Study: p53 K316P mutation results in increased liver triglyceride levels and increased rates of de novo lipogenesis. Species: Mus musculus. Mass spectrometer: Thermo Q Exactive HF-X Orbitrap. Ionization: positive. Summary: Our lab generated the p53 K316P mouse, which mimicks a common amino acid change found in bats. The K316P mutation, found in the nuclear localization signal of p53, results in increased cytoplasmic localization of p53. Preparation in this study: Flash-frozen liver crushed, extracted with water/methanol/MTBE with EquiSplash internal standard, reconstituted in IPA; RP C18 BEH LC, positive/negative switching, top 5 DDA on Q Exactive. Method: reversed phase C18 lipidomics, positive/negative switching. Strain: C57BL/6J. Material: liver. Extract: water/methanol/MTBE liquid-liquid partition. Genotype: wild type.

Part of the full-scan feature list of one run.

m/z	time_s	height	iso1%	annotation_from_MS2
604.603	720	1.5e8	45	Cer 40:1;O2, C40H79NO3 [M+H-H2O]+
784.667	720	1.2e8	53	HexCer 40:1;O2, C46H89NO8 [M+H]+
816.703	720	1.0e8	28
264.269	720	4.2e7	20
822.623	720	3.5e7	51
269.227	723	7.0e7	23
833.711	724	1.5e8	52
790.688	724	1.2e8	25
827.701	724	6.7e7	52
811.665	724	4.2e7	51
727.566	725	2.0e8	57
749.548	725	8.6e7	56
593.598	725	6.7e7	39
616.603	725	5.0e7	45	C41H79NO3 [M+H-H2O]+
744.593	725	3.9e7	58
801.685	728	3.2e9	52
823.667	728	3.9e8	53
1602.363	728	1.9e8	106
839.641	728	5.8e7	48
1624.345	728	4.4e7	114
764.594	728	3.4e7	49
590.588	731	9.0e7	40	C39H76NO2+
630.580	731	5.1e7	32
592.676	732	8.4e7	46
647.459	732	5.5e7	45
820.665	735	1.1e8	52
780.672	735	9.5e7	53	C47H91NO8 [M+H-H2O]+
645.543	735	3.8e7	45
618.619	735	3.7e7	45	Cer 41:1;O2, C41H81NO3 [M+H-H2O]+
894.695	736	7.5e7	59	C52H96NO8P [M+H]+
844.680	736	5.6e7	51	C48H94NO8P [M+H]+
818.664	738	4.5e7	57	PC 38:0, C46H92NO8P [M+H]+
841.718	739	3.3e7	55	C49H98N2O6P+
670.611	740	9.9e7	47
630.619	742	4.3e8	46	Cer 42:2;O2, C42H81NO3 [M+H-H2O]+
870.696	742	9.7e7	57	PC 42:2, C50H96NO8P [M+H]+
648.630	742	6.5e7	46	Cer 42:2;O2, C42H81NO3 [M+H]+
612.608	742	4.6e7	43
815.701	743	6.7e9	53
1630.395	743	8.5e8	106
1652.377	743	6.8e7	123
853.656	743	6.1e7	50
797.690	743	4.6e7	-
837.682	744	4.1e8	53
778.610	744	3.3e7	56
814.672	746	1.6e8	-
604.603	747	1.5e9	44
644.596	747	3.6e8	43
264.269	747	2.5e8	19
622.614	747	1.9e8	42	Cer 40:1;O2, C40H79NO3 [M+H]+
586.592	747	1.6e8	45
1266.203	747	1.6e8	84
1292.218	747	4.3e7	92
1244.221	747	3.4e7	90	C80H159N2O6+
682.598	748	3.3e7	45
794.688	751	2.9e8	54	C48H93NO8 [M+H-H2O]+
834.680	751	2.4e8	53
632.634	751	1.3e8	44
812.699	751	9.3e7	53	HexCer 42:1;O2, C48H93NO8 [M+H]+
269.227	755	1.6e9	22
213.164	755	7.1e7	15	C16H21+
201.164	755	3.3e7	16
646.612	756	3.6e7	45
829.717	758	1.4e8	53
618.619	762	4.1e8	46
658.612	762	2.5e8	46
636.629	762	5.4e7	43	Cer 41:1;O2, C41H81NO3 [M+H]+
264.269	762	4.4e7	18	C18H34N+
600.608	762	4.3e7	42	C41H78NO+
846.696	766	3.7e7	53	C48H96NO8P [M+H]+
890.724	772	1.3e8	63
736.646	772	3.4e7	53
795.630	773	1.6e9	60
812.656	773	4.6e8	61
817.611	773	3.9e8	61
940.740	773	1.7e8	69
833.585	773	6.9e7	61
713.551	773	5.8e7	54
843.733	773	5.2e7	58	SM 44:1;O2, C49H99N2O6P [M+H]+
645.489	773	4.6e7	50
777.619	773	4.4e7	58
990.756	773	3.7e7	69	C65H96O6 [M+NH4]+
603.442	773	3.7e7	46
535.379	773	3.6e7	34
632.634	776	1.7e9	46	Cer 42:1;O2, C42H83NO3 [M+H-H2O]+
650.645	776	2.3e8	47
264.269	776	1.9e8	20
614.624	776	1.7e8	47
672.627	777	3.0e8	47
1322.265	777	1.1e8	91
921.695	780	7.2e7	65
864.708	780	3.9e7	60	C55H94NO6+
971.710	781	4.8e7	67
966.755	782	3.6e8	71	C63H96O6 [M+NH4]+
1447.965	782	2.0e8	93
1464.992	782	7.8e7	93
1469.946	782	4.7e7	90
242.284	782	3.6e7	-	C16H36N+
646.650	784	4.1e7	49	Cer 43:1;O2, C43H85NO3 [M+H-H2O]+
916.739	785	4.1e8	64
